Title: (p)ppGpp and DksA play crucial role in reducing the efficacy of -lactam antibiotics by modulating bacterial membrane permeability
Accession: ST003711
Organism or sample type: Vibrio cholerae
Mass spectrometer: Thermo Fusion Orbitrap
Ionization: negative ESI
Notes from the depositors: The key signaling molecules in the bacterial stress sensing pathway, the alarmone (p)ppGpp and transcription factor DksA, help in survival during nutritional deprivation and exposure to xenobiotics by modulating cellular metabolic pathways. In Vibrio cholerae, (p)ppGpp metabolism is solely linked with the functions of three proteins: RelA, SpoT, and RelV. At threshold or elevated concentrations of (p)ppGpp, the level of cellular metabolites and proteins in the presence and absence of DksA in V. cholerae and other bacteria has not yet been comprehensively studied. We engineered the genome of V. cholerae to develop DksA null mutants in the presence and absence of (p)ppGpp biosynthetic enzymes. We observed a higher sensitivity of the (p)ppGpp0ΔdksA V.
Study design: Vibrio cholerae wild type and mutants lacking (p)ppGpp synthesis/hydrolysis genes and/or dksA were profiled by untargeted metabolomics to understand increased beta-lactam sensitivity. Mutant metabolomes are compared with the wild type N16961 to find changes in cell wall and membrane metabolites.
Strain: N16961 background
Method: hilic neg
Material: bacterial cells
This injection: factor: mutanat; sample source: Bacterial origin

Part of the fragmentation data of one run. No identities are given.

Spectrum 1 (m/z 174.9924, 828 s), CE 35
53.752:163 54.594:160 57.566:154 59.014:999 72.290:155 73.707:142 79.322:159 86.234:161 86.949:173 88.444:159 89.841:164 103.239:171 111.827:154 112.577:149

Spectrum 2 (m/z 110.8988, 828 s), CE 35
53.069:963 91.115:999 104.865:942

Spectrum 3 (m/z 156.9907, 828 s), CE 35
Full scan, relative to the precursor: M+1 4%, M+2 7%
59.014:999

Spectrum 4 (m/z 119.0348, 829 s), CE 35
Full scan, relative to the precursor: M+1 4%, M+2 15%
59.014:999

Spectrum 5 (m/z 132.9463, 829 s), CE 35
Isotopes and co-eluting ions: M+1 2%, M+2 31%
54.949:166 59.014:999 71.013:245 116.054:163

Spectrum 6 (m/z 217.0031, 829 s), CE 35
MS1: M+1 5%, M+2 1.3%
52.007:52 59.014:999 96.095:54 174.992:266

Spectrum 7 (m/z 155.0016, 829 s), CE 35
59.014:999

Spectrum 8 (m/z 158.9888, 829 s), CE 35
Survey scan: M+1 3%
59.013:999 60.017:25 61.018:58

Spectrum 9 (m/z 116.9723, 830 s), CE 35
59.013:999 73.029:457 99.926:428

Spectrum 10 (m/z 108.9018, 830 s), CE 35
56.729:762 57.336:939 71.411:811 79.114:999 80.165:826 93.468:935 102.934:769 103.731:850 104.772:781

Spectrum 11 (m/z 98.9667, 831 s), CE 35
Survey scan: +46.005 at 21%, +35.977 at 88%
53.130:260 54.603:263 55.370:262 59.013:691 59.193:265 59.640:315 60.993:999 61.647:251 66.402:266

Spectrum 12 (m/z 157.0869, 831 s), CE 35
59.014:999

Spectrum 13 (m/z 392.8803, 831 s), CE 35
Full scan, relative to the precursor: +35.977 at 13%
53.069:214 57.002:218 59.014:999 126.959:200 156.990:624 216.004:225 247.982:223

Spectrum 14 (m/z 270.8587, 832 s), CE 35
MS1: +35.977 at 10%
59.013:999 69.908:908 93.051:861 214.203:792

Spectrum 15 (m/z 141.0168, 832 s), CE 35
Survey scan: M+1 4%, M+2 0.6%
59.014:999

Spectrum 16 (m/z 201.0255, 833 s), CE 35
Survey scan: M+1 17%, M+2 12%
59.014:999 60.904:120 93.939:145 141.112:130

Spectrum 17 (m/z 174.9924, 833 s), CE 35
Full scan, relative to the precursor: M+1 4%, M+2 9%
50.603:157 53.120:158 54.902:172 56.695:188 59.013:999 80.323:166 88.589:184 132.981:253 148.477:171 149.428:176 150.394:173 152.715:203 173.399:222

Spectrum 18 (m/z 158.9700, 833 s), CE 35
59.013:999 60.017:33 61.018:42

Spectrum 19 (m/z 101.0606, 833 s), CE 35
54.601:875 55.440:759 63.003:999 65.905:950 71.291:735 75.914:795 85.792:767

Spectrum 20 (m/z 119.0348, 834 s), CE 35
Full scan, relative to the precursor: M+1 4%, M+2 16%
59.014:999

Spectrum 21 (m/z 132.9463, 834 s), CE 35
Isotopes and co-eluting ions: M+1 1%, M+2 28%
53.845:136 59.014:999 62.464:165 62.674:138 71.013:155 75.642:133 77.484:146 95.519:129 97.667:139 115.003:169 124.487:183

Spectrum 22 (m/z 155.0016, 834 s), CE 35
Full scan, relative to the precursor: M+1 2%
59.014:999

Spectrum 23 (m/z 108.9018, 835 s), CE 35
55.518:999 57.800:797 73.236:858 77.110:883 86.406:839 92.391:852

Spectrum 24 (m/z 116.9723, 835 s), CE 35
59.013:999 62.992:325 73.029:425 95.020:300

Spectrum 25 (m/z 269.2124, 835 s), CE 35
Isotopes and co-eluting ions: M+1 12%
123.121:432 146.837:518 163.929:399 195.233:483 227.218:623 269.211:999

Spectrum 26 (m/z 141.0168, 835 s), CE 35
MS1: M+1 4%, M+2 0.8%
59.014:999

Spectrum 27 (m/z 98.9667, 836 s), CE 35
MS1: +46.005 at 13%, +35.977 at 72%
53.027:200 59.013:630 60.993:999 68.969:206

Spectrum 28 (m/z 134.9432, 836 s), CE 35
59.013:999 111.115:403

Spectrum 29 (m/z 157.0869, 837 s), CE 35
59.013:999

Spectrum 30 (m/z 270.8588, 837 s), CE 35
58.282:345 74.057:394 85.505:380 93.554:374 110.370:429 122.838:359 173.554:999 183.364:375 211.914:404 241.381:397 258.442:383
